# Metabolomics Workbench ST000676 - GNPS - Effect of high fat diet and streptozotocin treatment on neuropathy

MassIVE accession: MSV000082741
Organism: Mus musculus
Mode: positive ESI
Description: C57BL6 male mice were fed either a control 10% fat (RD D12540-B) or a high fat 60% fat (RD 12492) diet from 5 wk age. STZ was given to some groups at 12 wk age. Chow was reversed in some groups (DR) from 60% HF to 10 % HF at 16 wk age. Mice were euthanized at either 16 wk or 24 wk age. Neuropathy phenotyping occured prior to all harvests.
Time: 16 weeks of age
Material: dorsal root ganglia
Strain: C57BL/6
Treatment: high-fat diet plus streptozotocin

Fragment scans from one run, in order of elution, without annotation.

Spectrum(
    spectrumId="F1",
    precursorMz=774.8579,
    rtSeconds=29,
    mz_array=[178.876, 339.285, 364.121, 392.942, 496.890, 594.866, 594.892, 714.902, 714.952, 774.859],
    intensity_array=[37, 26, 69, 55, 36, 39, 29, 85, 27, 100]
)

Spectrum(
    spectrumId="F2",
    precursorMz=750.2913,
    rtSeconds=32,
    mz_array=[364.119, 425.135, 750.286],
    intensity_array=[100, 25, 24]
)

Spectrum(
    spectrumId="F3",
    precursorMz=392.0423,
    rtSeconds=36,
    mz_array=[149.021, 150.024, 351.001, 374.249, 375.242, 375.266, 376.260],
    intensity_array=[21, 7, 3, 23, 46, 6, 100]
)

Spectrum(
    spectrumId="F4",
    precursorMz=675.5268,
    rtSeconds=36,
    mz_array=[140.143, 263.730, 300.278, 376.264, 437.186, 460.411, 486.429, 487.903, 599.542, 675.527],
    intensity_array=[3, 2, 27, 18, 4, 15, 4, 41, 22, 100]
)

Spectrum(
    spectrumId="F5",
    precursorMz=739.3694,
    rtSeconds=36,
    mz_array=[414.215, 425.135, 739.371],
    intensity_array=[100, 34, 23]
)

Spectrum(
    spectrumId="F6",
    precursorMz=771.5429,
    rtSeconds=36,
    mz_array=[376.257, 377.260, 378.264, 379.268, 393.284, 394.288, 395.291, 396.293, 754.518, 771.545],
    intensity_array=[49, 100, 90, 36, 26, 61, 59, 25, 27, 96]
)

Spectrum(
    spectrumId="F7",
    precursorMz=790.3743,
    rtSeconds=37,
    mz_array=[414.215, 415.219],
    intensity_array=[100, 98]
)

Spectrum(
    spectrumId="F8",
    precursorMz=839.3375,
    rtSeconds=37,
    mz_array=[425.137, 453.167, 463.363, 464.366, 839.337],
    intensity_array=[29, 100, 19, 22, 26]
)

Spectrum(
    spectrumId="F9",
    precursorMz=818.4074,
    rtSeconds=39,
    mz_array=[119.085, 281.135, 387.180, 404.206, 415.211, 432.237, 633.573, 818.413],
    intensity_array=[10, 5, 25, 18, 100, 59, 7, 42]
)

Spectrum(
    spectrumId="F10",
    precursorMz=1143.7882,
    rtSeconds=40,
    mz_array=[376.259, 393.285, 751.510, 768.536, 1143.788],
    intensity_array=[44, 78, 27, 100, 42]
)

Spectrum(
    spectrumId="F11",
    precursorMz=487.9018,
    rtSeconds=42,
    mz_array=[58.068, 140.143, 263.732, 300.278, 321.276, 347.292, 348.289, 376.260, 460.413, 487.903],
    intensity_array=[3, 7, 3, 46, 3, 3, 4, 23, 33, 100]
)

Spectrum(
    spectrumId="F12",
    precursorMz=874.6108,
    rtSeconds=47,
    mz_array=[460.413, 689.642, 874.616],
    intensity_array=[100, 13, 61]
)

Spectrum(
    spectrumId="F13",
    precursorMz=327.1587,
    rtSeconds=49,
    mz_array=[98.985, 121.028, 149.059, 177.055, 205.086, 215.024, 251.046, 309.153, 310.210, 327.163],
    intensity_array=[11, 18, 33, 19, 100, 7, 8, 15, 8, 90]
)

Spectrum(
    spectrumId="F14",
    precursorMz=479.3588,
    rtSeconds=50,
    mz_array=[88.113, 102.128, 300.278, 308.198, 337.116, 341.175, 359.191, 374.239, 392.253, 479.360],
    intensity_array=[14, 1, 2, 1, 1, 1, 1, 1, 3, 100]
)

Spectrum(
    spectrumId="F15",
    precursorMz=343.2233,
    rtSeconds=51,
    mz_array=[59.063, 105.034, 163.075, 290.267, 297.109, 302.145, 307.257, 308.256, 326.160, 343.224],
    intensity_array=[5, 26, 100, 5, 5, 29, 6, 5, 23, 87]
)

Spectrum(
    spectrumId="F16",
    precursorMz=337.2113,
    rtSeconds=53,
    mz_array=[59.063, 215.103, 279.096],
    intensity_array=[100, 4, 9]
)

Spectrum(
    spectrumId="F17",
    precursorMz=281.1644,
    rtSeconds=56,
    mz_array=[123.034, 149.022, 150.026, 151.028, 205.087, 206.090, 207.090, 263.203, 263.240, 281.165],
    intensity_array=[4, 60, 82, 100, 10, 9, 27, 5, 7, 43]
)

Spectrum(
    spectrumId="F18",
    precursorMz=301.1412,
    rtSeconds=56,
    mz_array=[58.069, 140.143, 141.146, 180.978, 209.150, 235.165, 236.172, 259.164, 264.236, 301.141],
    intensity_array=[6, 5, 2, 1, 2, 2, 1, 1, 2, 100]
)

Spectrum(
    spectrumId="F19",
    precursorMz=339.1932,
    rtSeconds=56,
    mz_array=[58.067, 140.145, 149.094, 161.093, 219.014, 256.965, 307.226, 321.248, 321.273, 339.198],
    intensity_array=[12, 33, 8, 5, 5, 19, 8, 7, 11, 100]
)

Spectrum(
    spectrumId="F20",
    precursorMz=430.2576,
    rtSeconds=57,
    mz_array=[88.113, 115.074, 216.104, 349.233, 372.304, 395.334, 413.187, 413.239, 430.261],
    intensity_array=[66, 10, 3, 4, 10, 3, 10, 15, 100]
)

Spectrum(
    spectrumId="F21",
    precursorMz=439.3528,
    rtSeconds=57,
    mz_array=[140.144, 209.144, 235.181, 300.278, 321.271],
    intensity_array=[8, 3, 5, 100, 3]
)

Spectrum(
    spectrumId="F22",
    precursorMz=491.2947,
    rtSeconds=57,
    mz_array=[59.063, 85.032, 116.142, 199.108, 371.183, 431.244, 489.731, 491.299],
    intensity_array=[20, 3, 3, 4, 2, 11, 6, 100]
)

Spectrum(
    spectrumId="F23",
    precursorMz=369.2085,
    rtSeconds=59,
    mz_array=[121.029, 149.060, 191.105, 219.134, 247.128, 275.278, 275.294, 313.175, 351.289, 369.204],
    intensity_array=[31, 96, 30, 14, 32, 47, 19, 32, 20, 100]
)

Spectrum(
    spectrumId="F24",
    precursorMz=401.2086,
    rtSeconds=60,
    mz_array=[59.062, 88.112, 89.116, 187.112, 319.104, 341.090, 401.207],
    intensity_array=[33, 28, 6, 2, 2, 15, 100]
)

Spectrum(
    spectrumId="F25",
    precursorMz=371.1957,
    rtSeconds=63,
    mz_array=[59.063, 178.122, 178.156, 234.186, 268.264, 268.980, 275.272, 353.294, 354.273, 371.192],
    intensity_array=[72, 8, 7, 8, 39, 5, 8, 7, 5, 100]
)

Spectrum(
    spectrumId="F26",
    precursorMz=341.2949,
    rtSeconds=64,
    mz_array=[152.062, 184.110, 204.176, 212.144, 229.039, 268.203, 284.232, 306.260, 324.261, 341.296],
    intensity_array=[1, 5, 2, 8, 1, 17, 1, 2, 3, 100]
)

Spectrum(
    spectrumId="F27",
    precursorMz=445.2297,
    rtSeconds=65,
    mz_array=[59.063, 88.114, 220.962, 301.132, 333.113, 350.266, 387.125, 410.235, 428.297, 445.234],
    intensity_array=[13, 2, 4, 2, 4, 3, 2, 2, 4, 100]
)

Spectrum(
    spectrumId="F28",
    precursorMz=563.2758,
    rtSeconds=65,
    mz_array=[59.065, 88.115, 267.175, 272.252, 285.169, 349.196, 373.182, 483.419, 505.110, 563.275],
    intensity_array=[7, 2, 2, 5, 3, 2, 2, 1, 5, 100]
)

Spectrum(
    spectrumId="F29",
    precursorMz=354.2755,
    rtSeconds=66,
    mz_array=[59.064, 88.113, 319.264, 336.312, 337.274, 354.278],
    intensity_array=[9, 93, 7, 3, 20, 100]
)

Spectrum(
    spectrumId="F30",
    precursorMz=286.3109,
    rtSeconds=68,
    mz_array=[109.101, 123.117, 137.131, 163.150, 191.180, 233.226, 251.198, 269.214, 269.248, 286.311],
    intensity_array=[6, 7, 5, 3, 6, 10, 5, 5, 76, 100]
)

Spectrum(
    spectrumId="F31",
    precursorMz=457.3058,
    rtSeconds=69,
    mz_array=[59.063, 88.113, 337.208, 399.239, 422.230, 422.388, 423.241, 440.267, 440.296, 457.301],
    intensity_array=[17, 2, 4, 4, 2, 1, 1, 8, 3, 100]
)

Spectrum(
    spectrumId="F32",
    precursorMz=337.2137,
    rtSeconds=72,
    mz_array=[59.063, 279.078, 279.096, 296.236, 319.188, 337.214],
    intensity_array=[100, 4, 3, 13, 4, 99]
)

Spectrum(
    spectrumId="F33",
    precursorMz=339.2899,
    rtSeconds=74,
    mz_array=[59.063, 121.028, 149.060, 158.996, 217.124, 256.962, 267.136, 321.182, 321.235, 321.277],
    intensity_array=[43, 59, 91, 55, 62, 100, 41, 39, 41, 41]
)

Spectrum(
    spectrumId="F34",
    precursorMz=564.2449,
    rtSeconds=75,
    mz_array=[133.066, 413.196, 461.205, 503.189, 521.198, 521.220, 547.251, 547.269, 547.352, 564.251],
    intensity_array=[3, 10, 3, 33, 5, 6, 4, 2, 3, 100]
)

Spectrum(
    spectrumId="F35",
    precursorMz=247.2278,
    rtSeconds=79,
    mz_array=[55.056, 83.084, 105.903, 107.082, 121.031, 135.080, 149.060, 191.105, 191.114, 229.163],
    intensity_array=[9, 11, 13, 10, 44, 22, 100, 41, 9, 46]
)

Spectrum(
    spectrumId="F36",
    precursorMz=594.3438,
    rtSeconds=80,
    mz_array=[83.087, 207.085, 316.128, 389.247, 407.260, 533.325, 577.282, 577.303, 577.325, 594.348],
    intensity_array=[2, 2, 2, 8, 5, 9, 2, 8, 20, 100]
)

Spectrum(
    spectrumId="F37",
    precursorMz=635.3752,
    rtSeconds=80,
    mz_array=[133.088, 247.205, 291.232, 292.227, 292.235, 335.261, 492.281, 617.422, 618.431, 635.375],
    intensity_array=[12, 5, 14, 5, 5, 5, 4, 5, 90, 100]
)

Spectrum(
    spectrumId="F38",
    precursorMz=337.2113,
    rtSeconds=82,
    mz_array=[59.063, 135.083, 163.114, 215.145, 279.095, 319.267, 337.213],
    intensity_array=[100, 4, 4, 4, 3, 4, 75]
)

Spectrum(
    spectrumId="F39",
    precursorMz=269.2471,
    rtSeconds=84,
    mz_array=[71.054, 79.053, 95.084, 166.949, 233.223, 251.200, 251.213, 251.252, 252.188, 269.245],
    intensity_array=[9, 11, 11, 14, 13, 18, 13, 44, 22, 100]
)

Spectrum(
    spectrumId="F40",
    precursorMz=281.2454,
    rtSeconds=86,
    mz_array=[121.028, 122.030, 123.037, 149.024, 150.027, 151.028, 205.083, 206.085, 207.092, 281.247],
    intensity_array=[4, 7, 4, 66, 84, 100, 4, 4, 19, 12]
)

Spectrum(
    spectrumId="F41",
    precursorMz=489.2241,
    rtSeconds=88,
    mz_array=[105.073, 119.045, 249.104, 293.101, 369.167, 383.147, 392.344, 409.382, 429.149, 489.231],
    intensity_array=[21, 10, 4, 9, 6, 5, 6, 4, 6, 100]
)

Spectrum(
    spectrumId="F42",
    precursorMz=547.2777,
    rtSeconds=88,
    mz_array=[59.063, 133.087, 184.072, 185.077, 248.212, 291.229, 403.228, 529.358, 530.372, 547.280],
    intensity_array=[10, 5, 14, 4, 3, 4, 4, 4, 26, 100]
)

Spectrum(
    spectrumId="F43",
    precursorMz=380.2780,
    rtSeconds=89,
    mz_array=[60.084, 102.128, 149.019, 251.044, 256.964, 321.181, 363.305, 380.278],
    intensity_array=[5, 100, 4, 12, 4, 4, 18, 49]
)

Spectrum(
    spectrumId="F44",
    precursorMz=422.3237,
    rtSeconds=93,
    mz_array=[144.105, 173.129, 363.248, 376.317, 377.273, 404.278, 405.240, 405.338, 422.319],
    intensity_array=[10, 4, 94, 14, 16, 4, 17, 4, 100]
)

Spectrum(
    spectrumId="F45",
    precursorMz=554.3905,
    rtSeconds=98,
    mz_array=[184.073, 478.324, 496.339, 554.392],
    intensity_array=[10, 4, 100, 17]
)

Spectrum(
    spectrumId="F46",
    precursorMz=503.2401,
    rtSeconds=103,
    mz_array=[105.071, 119.085, 120.968, 164.007, 340.291, 362.272, 442.244, 459.249, 460.251, 503.245],
    intensity_array=[13, 16, 7, 11, 36, 8, 7, 11, 53, 100]
)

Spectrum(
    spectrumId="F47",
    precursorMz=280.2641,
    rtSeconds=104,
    mz_array=[121.028, 149.024, 150.027, 205.085, 206.089],
    intensity_array=[5, 99, 100, 6, 18]
)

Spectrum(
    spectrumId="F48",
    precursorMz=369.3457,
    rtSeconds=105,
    mz_array=[59.064, 282.276, 284.242, 295.157, 312.266, 312.289, 313.173, 351.260, 351.298, 351.325],
    intensity_array=[100, 86, 69, 48, 33, 33, 33, 35, 35, 26]
)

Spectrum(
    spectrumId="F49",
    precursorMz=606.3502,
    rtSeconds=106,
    mz_array=[147.048, 221.084, 311.290, 367.176, 409.224, 457.203, 518.254, 546.251, 548.372, 606.353],
    intensity_array=[12, 5, 7, 5, 11, 7, 8, 21, 9, 100]
)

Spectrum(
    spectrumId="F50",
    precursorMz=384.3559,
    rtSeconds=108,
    mz_array=[59.063, 151.147, 227.134, 291.268, 302.147, 343.195, 348.302, 349.306, 367.230, 367.322],
    intensity_array=[11, 4, 5, 4, 15, 100, 3, 14, 4, 9]
)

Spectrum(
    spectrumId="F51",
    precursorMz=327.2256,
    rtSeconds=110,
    mz_array=[98.985, 152.063, 168.055, 174.989, 186.222, 187.225, 215.027, 251.000, 299.315, 327.228],
    intensity_array=[20, 8, 8, 18, 8, 8, 14, 16, 18, 100]
)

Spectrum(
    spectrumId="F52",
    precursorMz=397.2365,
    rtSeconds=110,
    mz_array=[121.030, 149.059, 163.076, 173.098, 209.082, 219.141, 361.318, 379.325, 380.325, 397.231],
    intensity_array=[16, 57, 26, 19, 17, 52, 38, 22, 15, 100]
)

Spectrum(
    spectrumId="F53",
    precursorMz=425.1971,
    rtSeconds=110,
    mz_array=[155.014, 305.216, 365.188, 365.310, 407.241, 407.351, 408.252, 408.302, 408.339, 425.197],
    intensity_array=[6, 4, 6, 2, 8, 3, 20, 3, 18, 100]
)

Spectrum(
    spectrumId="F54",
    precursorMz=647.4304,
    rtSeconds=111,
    mz_array=[343.193],
    intensity_array=[100]
)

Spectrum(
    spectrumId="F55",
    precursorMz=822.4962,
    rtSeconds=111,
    mz_array=[457.201, 475.213, 518.254, 518.322, 522.344, 523.356, 532.323, 532.358, 761.439, 822.491],
    intensity_array=[48, 3, 72, 5, 9, 11, 3, 6, 17, 100]
)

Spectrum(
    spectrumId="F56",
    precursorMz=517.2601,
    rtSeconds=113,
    mz_array=[91.052, 104.116, 119.086, 133.063, 327.301, 328.291, 397.172, 457.292, 458.293, 517.262],
    intensity_array=[3, 3, 18, 3, 5, 3, 8, 22, 62, 100]
)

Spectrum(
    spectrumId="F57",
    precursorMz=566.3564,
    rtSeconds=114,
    mz_array=[59.062, 59.070, 367.281, 367.310, 425.776, 508.302, 508.337, 532.346, 533.209, 566.355],
    intensity_array=[4, 2, 23, 1, 2, 15, 4, 2, 2, 100]
)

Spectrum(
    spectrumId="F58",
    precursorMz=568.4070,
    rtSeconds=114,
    mz_array=[184.074, 492.345, 510.355, 568.407],
    intensity_array=[12, 5, 100, 17]
)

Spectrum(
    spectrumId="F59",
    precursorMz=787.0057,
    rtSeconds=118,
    mz_array=[473.266, 532.334, 787.008],
    intensity_array=[20, 100, 29]
)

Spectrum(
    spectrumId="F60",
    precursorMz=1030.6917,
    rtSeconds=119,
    mz_array=[492.354, 510.342, 510.363, 532.342, 548.307, 776.010, 1019.700, 1020.726, 1021.711, 1030.685],
    intensity_array=[1, 3, 3, 5, 1, 2, 19, 4, 1, 100]
)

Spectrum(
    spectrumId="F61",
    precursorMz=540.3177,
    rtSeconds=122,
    mz_array=[104.109, 203.009, 228.271, 262.088, 372.978, 473.261, 482.359, 523.429, 532.335, 540.317],
    intensity_array=[12, 6, 12, 7, 7, 15, 72, 10, 45, 100]
)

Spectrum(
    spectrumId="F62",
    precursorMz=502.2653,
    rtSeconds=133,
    mz_array=[161.962, 359.203, 441.208, 459.217, 459.239, 467.381, 485.286, 485.349, 485.386, 502.268],
    intensity_array=[1, 2, 25, 1, 3, 1, 2, 4, 1, 100]
)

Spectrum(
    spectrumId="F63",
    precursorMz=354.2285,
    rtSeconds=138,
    mz_array=[97.106, 109.105, 295.197, 296.206, 319.302, 336.290, 336.331, 337.287, 337.299, 354.233],
    intensity_array=[7, 22, 100, 12, 19, 11, 7, 24, 10, 86]
)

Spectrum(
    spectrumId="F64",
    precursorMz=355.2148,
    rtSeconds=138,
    mz_array=[295.193, 296.201, 313.200, 337.292],
    intensity_array=[100, 7, 5, 3]
)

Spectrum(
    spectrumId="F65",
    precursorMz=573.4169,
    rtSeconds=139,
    mz_array=[261.049, 317.188, 368.316, 426.324, 453.164, 453.183, 513.103, 513.123, 513.226, 573.417],
    intensity_array=[6, 9, 3, 3, 13, 41, 5, 13, 8, 100]
)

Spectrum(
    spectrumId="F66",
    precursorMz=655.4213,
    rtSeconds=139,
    mz_array=[261.042, 301.143, 328.317, 377.125, 377.275, 377.293, 377.324, 595.061, 620.272, 638.337],
    intensity_array=[19, 100, 74, 24, 22, 75, 22, 17, 23, 29]
)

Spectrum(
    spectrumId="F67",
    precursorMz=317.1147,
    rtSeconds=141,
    mz_array=[59.060, 196.928, 243.193, 256.963, 257.040, 281.255, 282.270, 300.229, 317.116],
    intensity_array=[1, 2, 2, 16, 2, 1, 3, 2, 100]
)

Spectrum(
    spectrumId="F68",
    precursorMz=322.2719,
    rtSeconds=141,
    mz_array=[136.082, 158.901, 197.140, 262.980, 305.243, 305.256, 305.273, 322.271],
    intensity_array=[1, 1, 2, 6, 2, 2, 7, 100]
)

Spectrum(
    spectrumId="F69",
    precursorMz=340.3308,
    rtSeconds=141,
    mz_array=[59.064, 123.116, 282.278, 313.325, 322.306, 323.307],
    intensity_array=[34, 4, 100, 5, 8, 10]
)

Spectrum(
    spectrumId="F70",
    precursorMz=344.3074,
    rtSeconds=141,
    mz_array=[98.985, 174.993, 215.026, 251.002, 268.300, 303.148, 327.009, 327.077, 327.202, 344.307],
    intensity_array=[4, 4, 4, 4, 13, 4, 12, 63, 4, 100]
)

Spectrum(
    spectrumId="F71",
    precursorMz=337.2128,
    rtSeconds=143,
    mz_array=[59.063, 279.091, 337.212],
    intensity_array=[100, 4, 58]
)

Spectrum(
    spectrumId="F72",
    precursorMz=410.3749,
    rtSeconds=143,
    mz_array=[59.063, 113.069, 132.136, 132.145, 149.066, 150.029, 155.120, 328.235, 374.300, 410.370],
    intensity_array=[14, 3, 2, 2, 1, 5, 5, 2, 2, 100]
)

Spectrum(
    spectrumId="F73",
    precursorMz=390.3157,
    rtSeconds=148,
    mz_array=[301.285, 319.298, 336.315, 336.329, 349.058, 355.241, 355.283, 372.322, 373.308, 390.313],
    intensity_array=[10, 24, 13, 29, 12, 12, 20, 11, 7, 100]
)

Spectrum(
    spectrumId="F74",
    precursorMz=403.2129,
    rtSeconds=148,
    mz_array=[125.103, 227.140, 233.082, 321.210, 343.201, 361.204, 362.236, 403.215],
    intensity_array=[2, 2, 2, 52, 13, 3, 9, 100]
)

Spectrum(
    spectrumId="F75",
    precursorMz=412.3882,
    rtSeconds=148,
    mz_array=[59.065, 327.228, 354.331, 371.227, 371.249, 376.315, 377.243, 395.226, 395.268, 412.387],
    intensity_array=[20, 2, 2, 14, 5, 48, 3, 3, 7, 100]
)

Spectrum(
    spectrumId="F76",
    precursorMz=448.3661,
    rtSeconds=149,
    mz_array=[59.064, 119.093, 127.036, 170.129, 225.161, 367.325, 388.231, 388.257, 413.306, 430.369],
    intensity_array=[93, 12, 18, 7, 8, 41, 42, 100, 33, 22]
)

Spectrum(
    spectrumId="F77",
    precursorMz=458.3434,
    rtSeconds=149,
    mz_array=[88.115, 123.115, 153.022, 315.164, 315.189, 381.253, 399.222, 399.257, 399.274, 458.348],
    intensity_array=[4, 1, 5, 4, 5, 4, 2, 12, 4, 100]
)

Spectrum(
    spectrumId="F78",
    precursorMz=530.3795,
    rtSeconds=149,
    mz_array=[104.112, 199.142, 367.320, 367.340, 471.274, 471.300, 471.324, 487.288, 530.381],
    intensity_array=[2, 1, 13, 4, 5, 8, 13, 15, 100]
)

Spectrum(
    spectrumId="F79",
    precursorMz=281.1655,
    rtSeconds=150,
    mz_array=[121.028, 122.033, 149.023, 150.026, 151.029, 205.088, 206.087, 207.090, 281.165],
    intensity_array=[5, 4, 55, 84, 100, 4, 10, 22, 27]
)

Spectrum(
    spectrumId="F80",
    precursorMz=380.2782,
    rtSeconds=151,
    mz_array=[102.128, 193.146, 222.145, 233.085, 251.049, 321.210, 339.195, 345.244, 363.309, 380.276],
    intensity_array=[100, 18, 16, 9, 9, 72, 7, 9, 10, 71]
)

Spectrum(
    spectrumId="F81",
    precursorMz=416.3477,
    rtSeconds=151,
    mz_array=[59.063, 88.116, 95.086, 191.150, 349.277, 349.320, 399.283, 399.339, 399.369, 416.342],
    intensity_array=[40, 15, 6, 9, 9, 9, 10, 13, 7, 100]
)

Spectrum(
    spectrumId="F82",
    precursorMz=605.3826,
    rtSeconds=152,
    mz_array=[59.061, 279.155, 301.125, 301.142, 327.224, 327.321, 520.261, 544.177, 561.234, 605.382],
    intensity_array=[4, 6, 8, 50, 81, 4, 5, 25, 3, 100]
)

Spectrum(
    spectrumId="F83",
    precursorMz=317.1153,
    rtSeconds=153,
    mz_array=[59.060, 100.036, 121.028, 149.062, 256.963, 257.261, 282.165, 299.234, 300.168, 317.114],
    intensity_array=[2, 1, 1, 6, 12, 3, 3, 2, 2, 100]
)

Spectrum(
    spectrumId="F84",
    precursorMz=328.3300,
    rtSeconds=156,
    mz_array=[59.062, 270.278, 280.297, 290.285, 292.301, 310.311, 311.297, 328.328],
    intensity_array=[60, 7, 13, 4, 11, 91, 18, 100]
)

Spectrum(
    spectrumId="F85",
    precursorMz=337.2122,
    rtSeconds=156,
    mz_array=[59.063, 279.092, 337.214],
    intensity_array=[100, 3, 61]
)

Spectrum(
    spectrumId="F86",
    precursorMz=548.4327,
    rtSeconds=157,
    mz_array=[119.086, 205.090, 263.125, 270.280, 270.313, 279.158, 329.239, 461.404, 531.282, 548.438],
    intensity_array=[5, 5, 4, 100, 49, 21, 4, 4, 55, 25]
)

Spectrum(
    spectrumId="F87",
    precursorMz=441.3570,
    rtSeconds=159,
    mz_array=[59.064, 88.113, 298.954, 321.208, 322.210, 354.345, 381.251, 383.308, 399.225, 406.358],
    intensity_array=[17, 51, 7, 100, 7, 10, 24, 79, 11, 11]
)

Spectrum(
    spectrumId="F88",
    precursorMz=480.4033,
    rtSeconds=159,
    mz_array=[85.035, 88.115, 167.995, 184.073, 339.280, 339.298, 445.361, 462.240, 463.410, 480.403],
    intensity_array=[3, 1, 7, 2, 5, 3, 4, 1, 3, 100]
)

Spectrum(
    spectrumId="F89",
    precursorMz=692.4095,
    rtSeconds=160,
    mz_array=[301.146, 413.276, 414.259, 414.282, 563.247, 563.269, 577.521, 675.344, 675.387, 692.419],
    intensity_array=[16, 9, 25, 13, 17, 15, 80, 12, 74, 100]
)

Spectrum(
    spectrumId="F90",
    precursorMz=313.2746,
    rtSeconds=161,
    mz_array=[91.056, 121.032, 149.023, 205.084, 239.068, 257.249, 268.273, 281.247, 313.272],
    intensity_array=[66, 4, 100, 32, 4, 3, 8, 6, 33]
)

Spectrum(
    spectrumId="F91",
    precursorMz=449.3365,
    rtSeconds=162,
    mz_array=[59.062, 88.116, 145.100, 225.133, 347.248, 348.231, 389.299, 408.245, 432.320, 449.340],
    intensity_array=[40, 2, 1, 2, 3, 16, 2, 7, 7, 100]
)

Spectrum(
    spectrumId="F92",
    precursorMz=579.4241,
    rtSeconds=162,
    mz_array=[301.139, 579.424],
    intensity_array=[100, 16]
)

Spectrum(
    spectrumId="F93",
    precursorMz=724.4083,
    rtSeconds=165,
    mz_array=[88.112, 520.292, 561.157, 664.190, 664.293, 707.461],
    intensity_array=[100, 10, 30, 98, 65, 56]
)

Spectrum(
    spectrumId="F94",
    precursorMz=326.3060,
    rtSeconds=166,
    mz_array=[59.051, 88.111, 97.104, 181.010, 183.116, 268.300, 285.170, 308.299, 309.285, 309.309],
    intensity_array=[12, 9, 11, 7, 15, 9, 100, 47, 38, 14]
)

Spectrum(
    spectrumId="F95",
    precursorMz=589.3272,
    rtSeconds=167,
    mz_array=[59.064, 88.113, 129.056, 311.138, 311.259, 469.202, 526.243, 528.189, 553.466, 589.324],
    intensity_array=[8, 2, 1, 4, 3, 3, 1, 5, 2, 100]
)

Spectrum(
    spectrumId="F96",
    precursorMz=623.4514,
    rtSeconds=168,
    mz_array=[184.067, 443.221, 504.277, 521.187, 525.366, 527.272, 563.315, 564.253, 614.954, 623.453],
    intensity_array=[12, 19, 27, 8, 6, 4, 4, 4, 18, 100]
)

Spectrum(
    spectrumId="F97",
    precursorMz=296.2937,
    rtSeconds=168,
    mz_array=[121.029, 149.024, 205.085, 279.158, 296.296],
    intensity_array=[3, 100, 17, 18, 23]
)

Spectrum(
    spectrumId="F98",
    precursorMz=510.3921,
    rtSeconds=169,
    mz_array=[104.107, 125.001, 167.979, 184.073, 449.241, 492.348, 492.379, 493.251, 508.771, 510.387],
    intensity_array=[4, 1, 3, 6, 14, 1, 1, 1, 1, 100]
)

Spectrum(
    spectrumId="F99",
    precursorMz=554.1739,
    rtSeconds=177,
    mz_array=[207.030, 223.063, 266.998, 281.050, 297.085, 355.068, 371.101, 537.136, 537.157, 554.173],
    intensity_array=[7, 20, 16, 16, 5, 55, 100, 4, 5, 34]
)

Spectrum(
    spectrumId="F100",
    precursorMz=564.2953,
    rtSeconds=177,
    mz_array=[256.306, 257.304, 286.313, 309.283, 443.225, 461.231, 504.275, 547.332, 547.417, 564.298],
    intensity_array=[19, 4, 10, 22, 46, 7, 100, 4, 6, 64]
)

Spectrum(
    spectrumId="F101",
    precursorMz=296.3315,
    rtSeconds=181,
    mz_array=[149.023, 205.085, 279.160, 296.331],
    intensity_array=[100, 15, 18, 38]
)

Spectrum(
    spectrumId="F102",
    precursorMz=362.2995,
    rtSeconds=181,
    mz_array=[171.137, 271.258, 309.238, 327.255, 327.292, 345.245, 345.261, 345.272, 345.292, 345.313],
    intensity_array=[18, 23, 61, 100, 75, 25, 26, 75, 74, 26]
)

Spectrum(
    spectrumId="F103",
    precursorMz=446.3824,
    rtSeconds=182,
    mz_array=[59.064, 60.068, 88.113, 102.130, 167.079, 179.103, 405.319],
    intensity_array=[100, 12, 7, 15, 26, 27, 10]
)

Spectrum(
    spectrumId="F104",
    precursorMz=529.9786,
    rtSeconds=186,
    mz_array=[57.076, 58.068, 140.142, 417.281, 417.301, 417.850, 469.335, 473.426, 473.918, 529.979],
    intensity_array=[1, 1, 5, 1, 2, 3, 1, 1, 17, 100]
)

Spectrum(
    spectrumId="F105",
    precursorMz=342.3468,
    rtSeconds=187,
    mz_array=[296.298, 301.141, 324.363, 325.306],
    intensity_array=[10, 100, 31, 5]
)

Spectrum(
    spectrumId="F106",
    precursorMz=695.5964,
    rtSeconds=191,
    mz_array=[351.307, 580.532, 695.598],
    intensity_array=[100, 14, 48]
)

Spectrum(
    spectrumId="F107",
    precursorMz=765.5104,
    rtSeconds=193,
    mz_array=[309.211, 383.244, 401.255, 635.493, 653.496, 655.505, 705.467, 727.541, 729.703, 765.511],
    intensity_array=[7, 4, 4, 5, 7, 4, 19, 12, 5, 100]
)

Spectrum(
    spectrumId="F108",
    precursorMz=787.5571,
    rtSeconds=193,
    mz_array=[309.209, 383.246, 401.252, 443.267, 635.492, 653.499, 667.511, 727.536, 787.557],
    intensity_array=[19, 7, 4, 69, 7, 7, 3, 32, 100]
)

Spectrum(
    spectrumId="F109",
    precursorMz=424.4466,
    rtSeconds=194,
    mz_array=[58.066, 140.143, 141.149, 237.149, 323.225, 383.246, 407.331, 407.358],
    intensity_array=[4, 9, 7, 16, 100, 21, 5, 3]
)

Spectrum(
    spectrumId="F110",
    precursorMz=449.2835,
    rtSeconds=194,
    mz_array=[59.063, 104.995, 315.225, 367.283, 389.268, 431.393],
    intensity_array=[62, 7, 9, 100, 26, 4]
)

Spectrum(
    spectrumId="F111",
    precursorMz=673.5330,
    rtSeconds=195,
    mz_array=[282.311, 329.243, 367.277, 389.268, 468.362, 613.502, 673.536],
    intensity_array=[4, 80, 17, 5, 3, 3, 100]
)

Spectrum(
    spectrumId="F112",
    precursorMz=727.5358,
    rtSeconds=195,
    mz_array=[309.208, 342.376, 383.252, 443.269, 667.514, 689.493, 727.539],
    intensity_array=[13, 6, 8, 20, 100, 5, 13]
)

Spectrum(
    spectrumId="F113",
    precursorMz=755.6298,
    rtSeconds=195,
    mz_array=[59.060, 329.244, 365.131, 411.241, 411.258, 695.302, 695.484, 695.542, 738.544, 755.630],
    intensity_array=[12, 45, 16, 45, 51, 9, 9, 13, 14, 100]
)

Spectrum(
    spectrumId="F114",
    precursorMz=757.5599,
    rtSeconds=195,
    mz_array=[367.290, 413.264, 757.554],
    intensity_array=[5, 100, 22]
)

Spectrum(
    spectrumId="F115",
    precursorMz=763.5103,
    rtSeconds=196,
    mz_array=[309.219, 383.241, 401.250, 653.488, 658.344, 686.402, 686.436, 690.470, 727.519, 763.508],
    intensity_array=[17, 6, 6, 4, 6, 8, 6, 6, 13, 100]
)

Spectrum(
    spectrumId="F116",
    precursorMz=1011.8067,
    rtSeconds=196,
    mz_array=[383.247, 635.488, 667.510, 727.534, 727.578, 951.751, 994.576, 1011.805],
    intensity_array=[4, 5, 76, 5, 3, 6, 4, 100]
)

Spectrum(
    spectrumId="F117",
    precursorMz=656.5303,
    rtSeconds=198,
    mz_array=[133.087, 177.114, 221.137, 270.315, 271.319, 415.245, 493.258, 639.318, 639.500, 656.528],
    intensity_array=[3, 4, 2, 52, 48, 2, 2, 5, 20, 100]
)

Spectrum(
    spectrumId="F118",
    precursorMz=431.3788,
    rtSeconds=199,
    mz_array=[193.157, 209.184, 211.165, 227.167, 228.198, 244.191, 271.326, 349.250, 414.314, 431.375],
    intensity_array=[5, 5, 5, 4, 16, 7, 5, 6, 5, 100]
)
